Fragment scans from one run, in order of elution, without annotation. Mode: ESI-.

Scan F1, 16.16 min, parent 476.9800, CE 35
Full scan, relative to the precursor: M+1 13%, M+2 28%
358.9376	675
361.1157	66
409.2796	45
417.0638	102
419.1132	301
433.0150	50
439.1452	51
440.4008	121
441.1407	999

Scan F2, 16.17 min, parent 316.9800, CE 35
139.0479	45
176.9720	50
199.0093	224
257.1320	75
259.0573	64
273.1032	86
279.0803	999
281.0859	103
299.0137	471

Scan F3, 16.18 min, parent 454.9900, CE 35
301.0745	87
312.8815	111
329.0374	89
337.0220	189
394.6971	94
396.2149	106
397.2003	96
416.9819	295
418.9414	999
437.1528	100

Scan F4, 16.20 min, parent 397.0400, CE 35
256.9739	76
279.0712	999
337.0094	42
338.9478	63
359.0201	552
361.0296	710

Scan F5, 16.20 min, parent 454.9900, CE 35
259.1249	101
301.0569	124
337.1391	323
369.1241	181
385.9268	115
387.0112	133
409.2705	162
418.4252	109
419.0935	999
437.1909	111

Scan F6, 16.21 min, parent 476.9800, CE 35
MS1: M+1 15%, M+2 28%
152.8393	61
359.0700	452
361.1479	114
418.9981	146
439.0834	88
441.0270	999

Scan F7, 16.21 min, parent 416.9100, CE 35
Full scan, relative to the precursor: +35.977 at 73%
299.1810	999
348.1257	496
357.1716	360
359.2291	945
369.9782	388
371.0581	268
379.1317	271
380.3795	802
381.1659	603
399.0513	518

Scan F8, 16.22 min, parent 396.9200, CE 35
257.1181	59
279.0069	999
338.9950	52
359.0189	569
361.0694	626

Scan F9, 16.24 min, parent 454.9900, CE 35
301.1678	240
336.9996	300
365.0956	96
387.3636	76
395.1939	87
409.1562	64
416.0903	82
417.1986	317
418.9530	999
437.1865	156

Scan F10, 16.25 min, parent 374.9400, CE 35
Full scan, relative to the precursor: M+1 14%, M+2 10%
257.0085	172
270.9944	85
301.0853	999
315.0388	77
316.2800	84
317.1000	107
336.8522	360
338.2196	184
339.0250	464
357.0727	63

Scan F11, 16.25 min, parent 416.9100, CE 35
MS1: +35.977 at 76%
299.2102	470
348.1721	154
357.2281	226
358.4002	666
359.1965	999
369.9629	283
371.2145	293
378.0894	169
380.2338	332
381.2321	371

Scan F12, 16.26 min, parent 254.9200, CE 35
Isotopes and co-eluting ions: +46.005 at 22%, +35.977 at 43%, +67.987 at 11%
197.0340	999

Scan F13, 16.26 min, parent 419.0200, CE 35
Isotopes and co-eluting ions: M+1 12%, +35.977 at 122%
279.1184	81
290.0629	152
301.0330	999
319.0707	255
383.1196	104
400.9499	52

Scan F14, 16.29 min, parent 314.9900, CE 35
174.9818	42
196.9939	212
256.9752	102
279.0095	999

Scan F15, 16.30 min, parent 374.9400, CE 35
256.9904	249
301.1188	999
306.9219	95
315.0043	132
317.0354	149
328.9662	89
336.7646	717
338.2776	276
339.0360	557
356.1787	82

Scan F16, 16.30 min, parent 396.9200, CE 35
256.9846	41
279.0604	999
338.9313	73
359.0636	567
360.9289	682

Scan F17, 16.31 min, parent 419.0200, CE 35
279.0013	108
290.1284	113
301.0795	999
319.0279	216
359.2020	40
383.1403	47

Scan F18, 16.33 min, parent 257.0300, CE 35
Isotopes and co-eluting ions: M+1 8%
94.8614	43
116.8965	999
138.9337	49
196.9890	118
198.9890	110

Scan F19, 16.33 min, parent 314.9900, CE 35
174.9066	41
196.9855	177
256.9171	71
279.0761	999

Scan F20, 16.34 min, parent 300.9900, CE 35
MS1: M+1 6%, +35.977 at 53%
138.8792	49
232.9769	73
256.9912	183
282.9894	999

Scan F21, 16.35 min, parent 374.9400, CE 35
257.0824	128
301.1181	999
315.1256	119
316.1687	96
317.1249	118
336.8968	502
338.2332	133
339.0361	468
356.2808	64
357.1939	61

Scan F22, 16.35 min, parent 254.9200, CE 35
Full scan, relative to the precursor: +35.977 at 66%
92.8660	152
196.9128	999

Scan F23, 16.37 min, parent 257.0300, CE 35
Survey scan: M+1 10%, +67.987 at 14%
116.9624	999
139.0189	70
196.9982	128
199.0115	125

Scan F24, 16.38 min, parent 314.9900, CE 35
197.0022	208
257.0857	66
279.0335	999

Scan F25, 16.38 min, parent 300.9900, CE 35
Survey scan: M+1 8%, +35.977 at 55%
138.9922	52
233.0144	81
257.0544	212
275.0295	46
283.0415	999

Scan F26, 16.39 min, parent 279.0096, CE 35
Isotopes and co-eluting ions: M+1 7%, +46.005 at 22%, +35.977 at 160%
116.9799	999
210.8386	86
235.0096	250
261.1194	235

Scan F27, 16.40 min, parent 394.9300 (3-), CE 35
336.8868	42
358.9868	999

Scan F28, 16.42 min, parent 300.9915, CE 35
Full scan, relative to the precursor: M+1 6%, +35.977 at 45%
139.0052	41
232.9319	70
256.9929	185
283.0647	999

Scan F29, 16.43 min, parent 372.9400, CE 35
203.0277	52
255.0740	76
256.9722	53
300.9783	121
313.0618	66
315.1365	184
336.9155	999
354.2783	62

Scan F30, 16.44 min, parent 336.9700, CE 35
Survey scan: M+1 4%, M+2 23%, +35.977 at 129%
186.0826	43
268.8251	70
279.0901	460
295.2868	57
299.1421	68
301.1551	999

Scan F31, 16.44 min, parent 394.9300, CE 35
337.0950	52
358.9407	999

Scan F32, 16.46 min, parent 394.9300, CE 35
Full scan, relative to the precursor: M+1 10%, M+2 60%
336.8151	116
347.9345	48
359.0251	999

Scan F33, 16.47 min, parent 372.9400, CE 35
254.9257	136
257.0288	49
299.2140	43
301.0923	82
313.0011	92
315.0566	216
326.9673	41
335.0503	74
336.9122	999
355.2709	118

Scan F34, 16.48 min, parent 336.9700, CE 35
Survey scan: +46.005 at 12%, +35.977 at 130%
268.9276	111
279.0222	704
295.1393	80
299.1701	47
301.0480	999
319.2008	58

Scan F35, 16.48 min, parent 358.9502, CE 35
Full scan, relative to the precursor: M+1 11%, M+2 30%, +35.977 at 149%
301.0071	999

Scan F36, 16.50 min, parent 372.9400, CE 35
254.9662	95
299.1703	47
301.1005	131
313.0044	67
314.9949	266
335.2484	48
336.8416	999
354.0220	57
355.1318	88

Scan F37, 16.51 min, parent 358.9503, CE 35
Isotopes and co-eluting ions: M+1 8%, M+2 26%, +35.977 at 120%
300.3585	55
301.0279	999

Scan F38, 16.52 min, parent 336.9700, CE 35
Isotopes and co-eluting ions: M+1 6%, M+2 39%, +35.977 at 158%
268.9109	43
278.9698	684
295.1181	47
299.1365	105
301.0414	999
319.0447	45

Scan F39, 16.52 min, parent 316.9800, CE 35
138.8717	74
176.9087	46
198.9977	206
248.9637	48
257.1147	71
273.0838	58
279.1058	999
281.0684	82
299.0078	442
316.9771	57

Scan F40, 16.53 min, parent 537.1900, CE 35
418.0518	71
436.1848	999
463.1768	115
464.0274	41
477.1187	68
479.0477	116
498.9661	89
500.9973	162

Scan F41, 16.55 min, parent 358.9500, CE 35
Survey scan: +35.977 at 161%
299.2121	41
301.0179	999

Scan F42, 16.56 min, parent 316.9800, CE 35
138.9801	49
176.9681	59
198.9960	287
200.8772	41
249.0255	59
257.0740	128
272.8980	59
279.0343	999
281.0991	123
298.9296	476

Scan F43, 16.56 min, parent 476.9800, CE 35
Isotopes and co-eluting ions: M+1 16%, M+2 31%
152.8249	89
312.0211	43
347.8317	72
359.0009	358
361.0212	62
408.9015	57
416.8962	92
419.1364	300
439.2122	77
441.0574	999

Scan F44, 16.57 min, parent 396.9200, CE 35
279.0764	999
306.2404	43
339.1778	89
358.9778	856
360.9671	915

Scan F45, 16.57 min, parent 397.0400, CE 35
279.0018	999
339.0295	54
359.0421	603
361.0674	828

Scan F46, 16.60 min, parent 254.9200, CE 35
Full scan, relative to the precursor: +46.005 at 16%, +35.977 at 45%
92.8006	174
196.9893	999

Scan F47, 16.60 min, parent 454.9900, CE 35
301.0513	171
324.0882	95
336.8862	380
387.1636	313
395.0305	109
397.1001	155
417.0068	497
418.1154	185
419.0035	999
437.1366	175

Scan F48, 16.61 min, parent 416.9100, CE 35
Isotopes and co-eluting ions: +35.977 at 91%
226.2130	107
299.1790	999
305.1575	146
311.9461	153
347.8898	130
358.2245	96
359.1798	410
371.0426	250
380.3292	259
381.2692	303

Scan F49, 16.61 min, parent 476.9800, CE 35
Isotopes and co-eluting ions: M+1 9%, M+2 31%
359.0201	361
360.9698	69
416.9724	93
418.9198	302
438.9878	73
440.4149	109
441.1394	999

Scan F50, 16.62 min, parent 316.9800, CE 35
138.9387	44
199.0291	155
256.9090	90
259.0870	79
272.9537	114
279.0627	999
281.0331	96
299.0255	425

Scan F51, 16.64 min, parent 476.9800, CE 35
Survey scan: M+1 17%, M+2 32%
299.2407	45
312.0420	117
358.9809	651
361.0958	190
417.0332	301
419.0411	326
431.0034	61
432.8691	67
439.1956	163
441.1974	999

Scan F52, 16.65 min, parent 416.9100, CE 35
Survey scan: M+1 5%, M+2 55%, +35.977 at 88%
299.1656	999
303.9481	82
305.0212	105
347.8432	166
359.1613	410
370.0973	326
371.0912	81
378.3879	88
380.0986	374
381.1832	313

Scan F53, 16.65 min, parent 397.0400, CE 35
279.0908	999
339.1019	150
359.0889	701
361.0131	949

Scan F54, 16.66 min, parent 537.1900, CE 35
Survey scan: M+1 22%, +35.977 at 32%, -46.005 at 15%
418.9907	74
421.1804	45
436.2270	999
463.1443	89
477.0495	60
479.0346	73
500.8128	157

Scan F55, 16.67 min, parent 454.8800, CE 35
301.1418	138
335.3815	143
337.1638	195
365.2842	195
395.7356	201
397.1296	385
416.9625	243
418.2888	789
419.1221	999
437.2517	458

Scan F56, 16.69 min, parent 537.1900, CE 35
418.1071	55
419.0246	55
436.1891	999
463.0750	99
478.9362	65
498.7878	60
500.9300	171

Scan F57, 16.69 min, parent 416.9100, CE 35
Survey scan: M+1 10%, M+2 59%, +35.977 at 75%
299.1450	999
304.0960	67
348.1453	81
358.1205	126
359.2296	421
370.9734	105
372.0923	109
380.1129	347
381.0971	199
382.2351	48

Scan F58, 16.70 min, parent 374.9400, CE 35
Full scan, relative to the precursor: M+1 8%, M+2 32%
257.0173	141
299.0914	97
301.0820	748
306.8765	197
314.9899	146
316.3085	114
317.1024	185
336.8740	676
338.1821	397
339.0198	999

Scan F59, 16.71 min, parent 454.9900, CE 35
300.9742	99
336.8871	270
340.0122	90
386.1743	234
386.8803	106
397.0542	160
411.1920	168
417.0830	267
419.0777	999
437.1071	337

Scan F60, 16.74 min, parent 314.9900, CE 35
196.9992	175
256.9333	72
279.0911	999

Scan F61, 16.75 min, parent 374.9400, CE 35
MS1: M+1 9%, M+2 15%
256.8688	121
301.1130	999
307.0243	135
314.8140	116
316.0780	96
316.9768	135
328.9863	102
336.9094	660
338.3066	554
339.0199	790

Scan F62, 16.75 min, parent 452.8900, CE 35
230.9462	205
257.0594	146
301.1589	82
312.2101	123
324.3485	99
383.8557	91
395.1186	152
406.0436	282
415.7846	363
417.0501	999

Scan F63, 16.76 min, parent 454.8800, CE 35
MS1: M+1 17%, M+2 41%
301.1193	306
336.9474	231
338.9706	217
364.1923	113
386.0123	101
386.8260	146
397.1468	147
416.9511	143
418.8831	999
437.2962	114

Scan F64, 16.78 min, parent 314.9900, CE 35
174.9433	43
196.9948	216
257.0893	87
278.9797	999

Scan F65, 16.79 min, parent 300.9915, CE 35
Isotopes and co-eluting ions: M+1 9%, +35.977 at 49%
233.0687	69
254.9391	40
257.0138	217
275.0749	42
283.0332	999

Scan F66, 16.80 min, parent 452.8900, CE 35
257.0496	150
301.0466	149
312.2623	215
337.0847	187
384.4549	197
385.1833	117
395.0219	392
415.1369	179
416.1520	456
417.0138	999

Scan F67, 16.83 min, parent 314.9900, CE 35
196.9860	184
257.0043	96
279.0399	999

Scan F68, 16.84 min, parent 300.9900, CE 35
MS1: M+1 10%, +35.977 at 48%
139.0031	44
233.1194	69
257.0345	243
283.0754	999

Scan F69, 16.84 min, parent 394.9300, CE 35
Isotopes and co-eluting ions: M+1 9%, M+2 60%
337.0869	43
359.0656	999

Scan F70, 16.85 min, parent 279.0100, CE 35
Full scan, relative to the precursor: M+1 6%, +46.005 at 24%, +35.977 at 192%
116.8878	999
127.9501	45
210.7749	186
235.1126	221
261.1241	269

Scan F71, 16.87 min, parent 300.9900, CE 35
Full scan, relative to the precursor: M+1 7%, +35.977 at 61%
138.9606	40
232.9744	73
257.0591	179
275.0712	55
283.0567	999

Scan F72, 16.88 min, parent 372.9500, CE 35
255.0140	121
299.2384	62
301.1242	189
313.0199	51
315.0170	268
335.1012	58
336.9213	999
355.2865	46

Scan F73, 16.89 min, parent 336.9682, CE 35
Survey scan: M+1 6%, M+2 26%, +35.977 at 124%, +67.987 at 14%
269.0114	116
279.0874	612
299.2193	131
301.0990	999
319.3246	71

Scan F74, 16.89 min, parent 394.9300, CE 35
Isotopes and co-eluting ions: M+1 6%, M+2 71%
337.0203	41
358.4192	90
359.0387	999

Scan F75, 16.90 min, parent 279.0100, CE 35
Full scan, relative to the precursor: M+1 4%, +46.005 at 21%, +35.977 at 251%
116.9423	999
210.9046	211
235.1151	348
261.1309	262

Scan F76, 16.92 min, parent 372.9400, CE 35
203.0322	54
255.0183	83
256.9084	60
299.2243	122
301.1079	100
313.0603	65
315.0383	268
335.0552	88
336.9554	999
355.0738	92

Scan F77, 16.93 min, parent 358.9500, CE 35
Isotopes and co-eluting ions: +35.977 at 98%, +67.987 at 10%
299.1756	118
300.1219	42
301.1064	999

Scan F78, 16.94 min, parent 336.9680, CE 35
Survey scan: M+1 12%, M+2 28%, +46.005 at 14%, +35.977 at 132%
200.9490	63
247.0105	74
268.7642	232
277.2082	51
279.0365	865
299.2555	212
301.1326	999
319.3006	40

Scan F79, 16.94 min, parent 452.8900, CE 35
256.9771	125
301.1336	155
312.2961	202
336.9510	205
384.7925	422
393.8349	118
394.9525	445
407.1851	298
416.2305	407
417.0047	999

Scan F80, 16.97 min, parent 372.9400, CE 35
176.9184	47
254.8581	111
299.2023	176
301.1402	98
305.1811	52
312.8203	122
314.9412	304
327.0259	51
336.8954	999
355.2232	58

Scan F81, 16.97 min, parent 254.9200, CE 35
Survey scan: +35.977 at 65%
92.8821	165
196.9284	999

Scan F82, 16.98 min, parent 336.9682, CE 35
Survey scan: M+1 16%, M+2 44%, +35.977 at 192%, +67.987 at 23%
145.9117	58
200.9407	59
268.9724	236
279.0848	720
299.2455	110
301.0740	999

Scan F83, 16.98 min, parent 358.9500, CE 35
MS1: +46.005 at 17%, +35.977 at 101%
299.1945	133
300.1230	55
301.0643	999

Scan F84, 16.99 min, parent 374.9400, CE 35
256.9604	91
263.0937	114
301.0739	808
306.9834	239
314.9830	197
316.3042	188
317.1129	122
329.1685	105
336.8609	450
338.8298	999

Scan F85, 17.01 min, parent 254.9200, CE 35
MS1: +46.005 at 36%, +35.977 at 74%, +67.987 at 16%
196.9893	999

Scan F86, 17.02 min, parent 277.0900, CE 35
113.8936	54
128.0176	999
171.0128	57
208.7772	186
217.0748	92
233.0089	42
259.1086	650

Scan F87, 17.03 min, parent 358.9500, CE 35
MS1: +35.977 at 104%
299.2052	149
301.0502	999

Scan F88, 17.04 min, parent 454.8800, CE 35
306.0474	162
336.7502	327
367.0358	161
387.0949	323
397.1083	385
409.0521	189
417.1358	145
418.0497	265
419.0487	999
437.1470	670

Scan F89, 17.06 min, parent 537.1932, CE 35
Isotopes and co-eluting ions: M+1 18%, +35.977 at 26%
436.2863	999
463.1669	84
468.8128	52
478.8416	55
490.9603	55
500.9290	95

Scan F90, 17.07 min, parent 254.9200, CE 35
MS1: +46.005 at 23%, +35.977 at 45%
92.8720	180
196.9053	999

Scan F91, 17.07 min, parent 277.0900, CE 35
127.9303	999
171.0885	55
203.0582	46
208.8073	266
217.0510	92
241.1003	100
259.1371	818

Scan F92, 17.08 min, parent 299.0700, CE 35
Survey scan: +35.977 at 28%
166.9670	41
207.0489	375
233.1513	68
251.1631	391
255.1375	277
281.0659	999

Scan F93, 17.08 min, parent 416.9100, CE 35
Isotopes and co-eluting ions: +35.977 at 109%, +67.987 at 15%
231.1382	43
299.2202	999
327.1710	45
357.0853	103
359.1146	383
370.9683	43
374.1008	46
379.2338	52
380.0107	203
381.1696	134

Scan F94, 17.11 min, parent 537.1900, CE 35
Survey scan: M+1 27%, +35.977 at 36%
418.4770	96
436.1768	999
469.0936	72
478.8408	58
501.0046	97

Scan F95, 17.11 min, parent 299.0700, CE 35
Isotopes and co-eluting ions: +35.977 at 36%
127.9969	49
167.0310	73
207.1236	306
251.1392	378
253.1917	40
255.1008	272
281.0797	999

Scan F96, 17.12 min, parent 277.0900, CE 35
127.8824	999
171.0519	87
208.8719	253
241.1830	52
259.1270	567

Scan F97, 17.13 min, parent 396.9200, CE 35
257.1454	68
267.9635	47
268.9503	50
279.0154	606
329.0270	91
338.9601	64
351.0273	79
358.9654	672
361.1214	999
378.3918	44

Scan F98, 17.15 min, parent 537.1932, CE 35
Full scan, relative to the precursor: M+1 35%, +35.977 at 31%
219.9136	46
417.9272	59
418.9264	43
436.2321	999
463.1573	43
479.0298	52
498.9258	53
500.9416	45

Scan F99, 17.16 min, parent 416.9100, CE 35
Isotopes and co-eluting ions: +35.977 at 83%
226.2224	90
299.1355	999
301.0922	43
341.9131	41
348.1320	50
358.3038	90
359.2094	429
370.8852	60
380.3894	102
381.2350	163

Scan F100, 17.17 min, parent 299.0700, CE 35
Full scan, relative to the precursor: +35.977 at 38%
128.0129	55
167.0525	55
207.0868	410
251.0750	460
255.0683	300
281.1722	999

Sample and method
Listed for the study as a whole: food metagenome, blank sample
MS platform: LTQ-FT (Thermo Fisher Scientific)
This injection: organism: food metagenome; food: Cheese (Parmesan)
Project: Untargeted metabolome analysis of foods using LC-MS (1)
